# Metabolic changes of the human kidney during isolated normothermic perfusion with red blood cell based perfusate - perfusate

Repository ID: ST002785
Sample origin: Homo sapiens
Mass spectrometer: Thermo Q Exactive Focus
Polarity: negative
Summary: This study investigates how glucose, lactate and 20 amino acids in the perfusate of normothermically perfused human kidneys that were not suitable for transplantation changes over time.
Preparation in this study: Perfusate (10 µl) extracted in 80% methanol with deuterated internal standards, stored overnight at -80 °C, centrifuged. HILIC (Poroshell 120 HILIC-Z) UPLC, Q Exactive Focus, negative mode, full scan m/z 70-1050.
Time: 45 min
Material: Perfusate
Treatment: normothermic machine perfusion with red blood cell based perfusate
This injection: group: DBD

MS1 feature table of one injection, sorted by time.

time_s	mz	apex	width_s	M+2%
650	194.915	2.0e5	16	-
650	119.001	4.4e4	4	-
650	356.927	4.2e4	3	-
650	455.035	5.1e4	10	-
650	308.996	4.4e4	9	-
650	385.095	8.6e4	19	-
650	113.035	3.3e4	12	-
651	737.194	8.2e4	10	-
651	391.121	4.6e4	10	-
651	459.032	4.5e4	15	-
651	533.009	6.1e4	20	-
651	379.085	1.3e5	19	-
651	646.187	5.3e4	13	-
652	216.853	7.8e4	1	-
652	118.999	5.2e4	5	-
652	355.088	4.9e4	21	-
653	146.065	3.9e4	12	-
653	125.900	3.7e4	6	-
653	75.008	5.3e4	15	-
653	75.006	3.3e4	15	-
653	471.048	2.4e5	11	-
653	722.201	1.1e5	12	-
653	533.067	5.6e4	13	-
653	140.986	4.7e4	8	-
653	711.105	3.5e4	5	-
654	440.109	5.8e4	17	-
654	201.077	3.5e4	9	-
654	220.119	7.9e4	12	-
654	96.960	7.5e4	2	-
655	175.013	1.2e5	12	-
655	357.287	6.8e4	10	-
655	88.040	2.4e5	8	-
655	101.024	1.4e5	3	-
655	122.032	3.4e4	5	-
656	112.937	2.7e5	13	-
656	216.853	2.2e5	4	-
656	405.101	2.1e5	14	-
656	458.030	1.7e5	16	-
656	369.982	1.6e5	10	-
656	724.201	1.2e5	12	-
656	217.854	6.3e4	3	-
656	404.106	5.9e4	14	-
656	136.991	4.9e4	73	-
656	101.024	1.4e5	43	-
657	635.085	1.3e5	11	-
657	160.025	5.7e4	16	-
657	159.077	1.5e5	18	-
657	174.994	1.4e5	10	-
657	697.007	1.2e5	9	-
657	708.112	6.8e4	9	-
657	406.104	3.8e4	14	-
657	125.900	3.3e4	15	-
658	317.039	9.3e4	9	-
658	119.000	5.1e4	10	-
658	187.061	4.6e4	14	-
658	993.187	3.4e4	10	-
658	357.281	7.3e4	16	-
658	695.010	6.8e4	9	-
658	356.916	4.8e4	4	-
658	371.119	3.2e4	22	-
658	698.006	7.3e4	9	-
659	302.005	3.4e4	10	-
659	707.110	2.0e5	10	-
659	696.009	1.5e5	8	-
659	132.030	1.2e5	20	-
659	636.084	9.0e4	9	-
659	173.499	2.1e5	10	-
659	699.005	3.3e4	8	-
660	353.995	1.3e5	9	-
660	634.087	1.3e5	10	-
660	316.540	6.9e4	9	-
660	370.978	6.5e4	10	-
660	175.994	4.9e4	9	-
660	156.087	1.4e5	9	-
660	344.005	1.1e5	10	-
660	531.011	5.5e4	35	-
660	158.009	4.9e4	13	-
660	250.144	4.6e4	93	-
660	433.131	3.9e4	8	-
660	290.005	3.0e4	10	-
660	368.984	1.5e5	10	-
660	155.078	1.4e5	10	-
660	194.927	1.1e5	5	-
660	196.885	9.0e4	5	-
660	119.070	5.0e4	8	-
661	122.032	3.8e4	3	-
661	164.513	1.9e5	1	-
661	139.080	8.1e4	14	-
661	115.040	2.0e5	43	-
661	188.056	1.2e5	13	-
661	445.968	6.7e4	9	-
661	218.067	5.0e4	13	-
661	138.074	4.5e4	8	-
661	317.539	3.7e4	9	-
662	444.176	8.0e4	7	-
662	393.661	5.5e4	11	-
662	505.100	3.6e4	7	-
662	179.073	3.2e4	11	-
662	637.085	3.0e4	11	-
662	112.098	6.0e4	11	-
